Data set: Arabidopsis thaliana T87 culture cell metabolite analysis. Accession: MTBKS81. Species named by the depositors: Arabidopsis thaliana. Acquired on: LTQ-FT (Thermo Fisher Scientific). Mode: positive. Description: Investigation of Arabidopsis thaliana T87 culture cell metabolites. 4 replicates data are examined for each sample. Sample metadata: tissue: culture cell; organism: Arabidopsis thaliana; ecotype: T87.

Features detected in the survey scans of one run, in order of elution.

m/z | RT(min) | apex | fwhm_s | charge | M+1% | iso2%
1125.666 | 23.21 | 4.0e4 | 4 | - | - | -
249.206 | 23.21 | 3.8e4 | 22 | - | - | -
924.925 | 23.21 | 3.4e4 | 7 | - | - | -
1000.702 | 23.22 | 3.8e4 | 6 | - | - | -
921.672 | 23.22 | 3.7e4 | 7 | - | - | -
921.421 | 23.22 | 3.4e4 | 6 | - | - | -
900.933 | 23.22 | 2.6e4 | 13 | - | - | -
901.033 | 23.22 | 2.6e4 | 7 | - | - | -
939.862 | 23.22 | 2.2e4 | 15 | - | - | -
295.267 | 23.22 | 2.0e4 | 17 | - | - | -
921.169 | 23.22 | 1.9e4 | 9 | - | - | -
818.938 | 23.24 | 3.5e4 | 16 | - | - | -
900.730 | 23.24 | 3.3e4 | 10 | - | - | -
1057.220 | 23.24 | 3.3e4 | 17 | - | - | -
750.778 | 23.24 | 2.9e4 | 16 | - | - | -
939.683 | 23.24 | 2.6e4 | 8 | - | - | -
925.172 | 23.24 | 2.3e4 | 5 | - | - | -
1251.906 | 23.24 | 1.1e4 | 5 | - | - | -
542.245 | 23.25 | 2.8e4 | 8 | - | - | -
900.633 | 23.25 | 2.8e4 | 14 | - | - | -
751.030 | 23.25 | 2.5e4 | 11 | - | - | -
1286.331 | 23.25 | 2.5e4 | 9 | - | - | -
1286.191 | 23.25 | 2.2e4 | 7 | - | - | -
1228.231 | 23.25 | 2.1e4 | 7 | - | - | -
939.638 | 23.25 | 1.9e4 | 6 | - | - | -
921.922 | 23.28 | 2.9e4 | 6 | - | - | -
266.232 | 23.28 | 2.2e4 | 23 | - | - | -
900.830 | 23.28 | 1.5e4 | 6 | - | - | -
452.224 | 23.30 | 9.9e3 | 6 | - | - | -
436.343 | 23.31 | 9.5e3 | 8 | - | - | -
294.271 | 23.31 | 5.9e3 | 6 | - | - | -
353.164 | 23.33 | 1.2e4 | 9 | - | - | -
271.188 | 23.33 | 9.1e3 | 10 | - | - | -
1077.894 | 23.34 | 2.1e4 | 6 | - | - | -
357.116 | 23.36 | 2.2e4 | 12 | - | - | -
644.235 | 23.40 | 2.0e4 | 14 | - | - | -
924.052 | 23.40 | 1.6e4 | 21 | - | - | -
923.911 | 23.42 | 1.2e4 | 6 | - | - | -
843.763 | 23.48 | 2.2e4 | 6 | - | - | -
295.267 | 23.48 | 2.1e4 | 10 | - | - | -
